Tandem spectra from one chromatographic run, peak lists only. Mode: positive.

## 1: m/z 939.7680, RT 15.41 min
107.968 (int. 41), 542.423 (int. 57), 637.254 (int. 45), 714.494 (int. 37), 744.858 (int. 47), 848.569 (int. 41),
848.817 (int. 74), 855.423 (int. 45), 926.738 (int. 51), 937.319 (int. 45), 939.769 (int. 999)

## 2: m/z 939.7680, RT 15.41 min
311.104 (int. 30), 357.005 (int. 63), 403.207 (int. 30), 452.324 (int. 30), 623.037 (int. 33), 858.922 (int. 30),
939.760 (int. 999)

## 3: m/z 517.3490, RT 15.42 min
90.971 (int. 83), 147.061 (int. 83), 184.977 (int. 115), 207.115 (int. 83), 282.262 (int. 166), 297.063 (int. 106),
309.191 (int. 110), 365.182 (int. 83), 517.350 (int. 999)

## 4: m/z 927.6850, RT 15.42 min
286.308 (int. 781), 475.530 (int. 656), 546.512 (int. 718), 818.837 (int. 999), 870.029 (int. 593)

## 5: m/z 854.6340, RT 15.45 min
225.152 (int. 116), 338.248 (int. 55), 418.042 (int. 58), 432.092 (int. 66), 434.062 (int. 50), 471.314 (int. 50),
501.156 (int. 83), 551.501 (int. 69), 617.097 (int. 80), 670.906 (int. 55), 772.935 (int. 50), 846.160 (int. 58),
847.463 (int. 55), 854.639 (int. 999)

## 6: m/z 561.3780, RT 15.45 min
133.092 (int. 80), 195.120 (int. 84), 243.071 (int. 87), 249.040 (int. 107), 265.210 (int. 80), 312.204 (int. 94),
411.341 (int. 97), 413.271 (int. 64), 460.336 (int. 67), 473.262 (int. 97), 526.290 (int. 114), 561.386 (int. 999)

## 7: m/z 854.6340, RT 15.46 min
439.230 (int. 59), 592.952 (int. 53), 685.962 (int. 61), 730.945 (int. 59), 773.949 (int. 53), 817.678 (int. 85),
839.586 (int. 61), 854.637 (int. 999)

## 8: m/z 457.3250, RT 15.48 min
109.108 (int. 464), 180.954 (int. 999), 199.028 (int. 375), 215.091 (int. 446), 230.184 (int. 321), 259.115 (int. 357),
309.142 (int. 339), 318.882 (int. 393), 344.922 (int. 410), 360.130 (int. 553), 415.967 (int. 339), 417.312 (int. 339),
448.779 (int. 339)

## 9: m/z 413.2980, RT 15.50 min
95.089 (int. 757), 107.047 (int. 606), 158.967 (int. 999), 219.019 (int. 575), 274.073 (int. 666)

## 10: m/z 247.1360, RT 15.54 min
83.058 (int. 89), 83.064 (int. 84), 84.067 (int. 48), 107.067 (int. 189), 119.084 (int. 44), 124.084 (int. 999),
124.093 (int. 819), 125.093 (int. 40), 137.114 (int. 51), 141.014 (int. 38), 148.088 (int. 38), 156.092 (int. 84),
165.114 (int. 131), 201.051 (int. 88)

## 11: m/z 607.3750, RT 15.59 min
197.022 (int. 60), 253.077 (int. 48), 342.341 (int. 53), 439.220 (int. 60), 495.256 (int. 232), 495.274 (int. 509),
496.262 (int. 150), 496.279 (int. 203), 519.165 (int. 60), 551.336 (int. 999), 552.326 (int. 241), 562.376 (int. 51),
588.547 (int. 70), 607.377 (int. 225)

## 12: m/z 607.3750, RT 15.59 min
210.143 (int. 34), 210.159 (int. 34), 213.016 (int. 53), 233.105 (int. 38), 383.138 (int. 46), 439.204 (int. 89),
439.227 (int. 78), 472.727 (int. 47), 495.264 (int. 999), 495.291 (int. 194), 496.277 (int. 106), 551.332 (int. 526),
551.348 (int. 253), 552.340 (int. 302)

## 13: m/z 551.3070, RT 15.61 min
125.081 (int. 145), 336.217 (int. 75), 337.055 (int. 75), 359.212 (int. 72), 366.062 (int. 172), 377.261 (int. 87),
383.142 (int. 63), 410.895 (int. 96), 439.200 (int. 111), 439.217 (int. 157), 495.269 (int. 999), 496.252 (int. 72),
496.267 (int. 81), 551.304 (int. 81)

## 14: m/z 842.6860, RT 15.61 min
565.340 (int. 37), 601.458 (int. 35), 644.455 (int. 41), 723.978 (int. 47), 782.951 (int. 41), 842.679 (int. 999)

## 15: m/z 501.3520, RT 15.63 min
135.079 (int. 714), 231.086 (int. 452), 295.178 (int. 999), 305.142 (int. 428), 444.186 (int. 428)

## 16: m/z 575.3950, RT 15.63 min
121.070 (int. 125), 263.083 (int. 157), 508.172 (int. 81), 519.421 (int. 81), 534.549 (int. 85), 547.378 (int. 93),
563.396 (int. 113), 575.397 (int. 999)

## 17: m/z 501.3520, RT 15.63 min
80.956 (int. 500), 142.968 (int. 618), 145.020 (int. 476), 168.983 (int. 594), 257.051 (int. 571), 277.160 (int. 880),
295.168 (int. 999), 295.183 (int. 571), 296.183 (int. 476), 311.069 (int. 500), 411.187 (int. 500), 433.179 (int. 547),
445.241 (int. 713), 473.246 (int. 452)

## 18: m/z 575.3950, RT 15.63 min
149.963 (int. 999), 247.087 (int. 307), 323.941 (int. 231), 427.107 (int. 269), 462.215 (int. 346), 534.601 (int. 307)

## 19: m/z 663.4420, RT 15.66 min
463.368 (int. 44), 495.265 (int. 275), 495.280 (int. 112), 503.361 (int. 76), 549.193 (int. 36), 551.326 (int. 450),
552.330 (int. 170), 582.968 (int. 31), 607.390 (int. 999), 608.392 (int. 180), 608.411 (int. 50), 663.446 (int. 259)

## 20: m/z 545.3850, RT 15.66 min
123.036 (int. 666), 185.011 (int. 666), 240.998 (int. 699), 257.087 (int. 633), 263.047 (int. 999), 317.007 (int. 899),
415.000 (int. 799), 466.987 (int. 732), 488.363 (int. 732)

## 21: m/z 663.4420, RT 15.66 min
284.268 (int. 53), 328.080 (int. 51), 439.209 (int. 84), 495.247 (int. 68), 495.271 (int. 209), 496.271 (int. 91),
496.486 (int. 49), 551.304 (int. 198), 551.331 (int. 868), 552.335 (int. 133), 552.358 (int. 67), 607.393 (int. 999),
607.430 (int. 72), 608.401 (int. 391)

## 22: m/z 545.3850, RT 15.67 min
135.074 (int. 925), 257.037 (int. 666), 307.917 (int. 740), 420.932 (int. 925), 463.190 (int. 999), 500.287 (int. 999)

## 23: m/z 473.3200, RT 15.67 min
89.056 (int. 310), 135.008 (int. 486), 195.157 (int. 351), 235.068 (int. 999), 242.043 (int. 405), 243.067 (int. 608),
247.072 (int. 446), 247.131 (int. 405), 303.047 (int. 337), 398.112 (int. 310), 406.922 (int. 310), 415.040 (int. 486),
425.261 (int. 337), 446.265 (int. 378)

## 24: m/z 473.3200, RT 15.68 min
201.124 (int. 999), 407.967 (int. 856), 434.153 (int. 856), 438.302 (int. 951), 455.253 (int. 856)

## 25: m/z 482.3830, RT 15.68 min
89.062 (int. 70), 100.116 (int. 133), 131.071 (int. 64), 133.078 (int. 67), 133.086 (int. 215), 157.059 (int. 90),
177.116 (int. 84), 283.186 (int. 64), 315.159 (int. 212), 441.287 (int. 290), 441.299 (int. 999), 442.300 (int. 303),
442.317 (int. 435), 443.305 (int. 64)

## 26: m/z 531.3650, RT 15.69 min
358.200 (int. 538), 472.209 (int. 563), 475.337 (int. 999), 513.330 (int. 717)

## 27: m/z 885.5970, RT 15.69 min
279.121 (int. 461), 360.111 (int. 221), 439.038 (int. 173), 563.401 (int. 432), 614.900 (int. 192), 631.017 (int. 183),
631.464 (int. 413), 754.533 (int. 231), 757.014 (int. 183), 817.650 (int. 183), 818.677 (int. 240), 826.402 (int. 183),
855.608 (int. 192), 885.584 (int. 999)

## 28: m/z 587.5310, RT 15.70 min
218.090 (int. 851), 367.074 (int. 740), 377.211 (int. 888), 392.106 (int. 999), 404.833 (int. 666), 474.081 (int. 814),
503.883 (int. 888)

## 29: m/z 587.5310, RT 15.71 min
183.010 (int. 909), 221.136 (int. 545), 263.098 (int. 472), 321.192 (int. 436), 481.169 (int. 999), 496.792 (int. 381),
542.298 (int. 327), 543.425 (int. 381), 577.250 (int. 727)

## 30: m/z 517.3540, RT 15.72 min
126.974 (int. 545), 275.127 (int. 757), 287.161 (int. 999), 294.984 (int. 666), 396.783 (int. 909), 418.074 (int. 878),
508.405 (int. 575)

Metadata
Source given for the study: cover crops
Preparation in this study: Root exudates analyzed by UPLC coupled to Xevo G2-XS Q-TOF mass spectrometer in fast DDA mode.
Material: root exudate
Title: CoverCrop RootExudates LCMS/MS DDA
Tags: cover crops
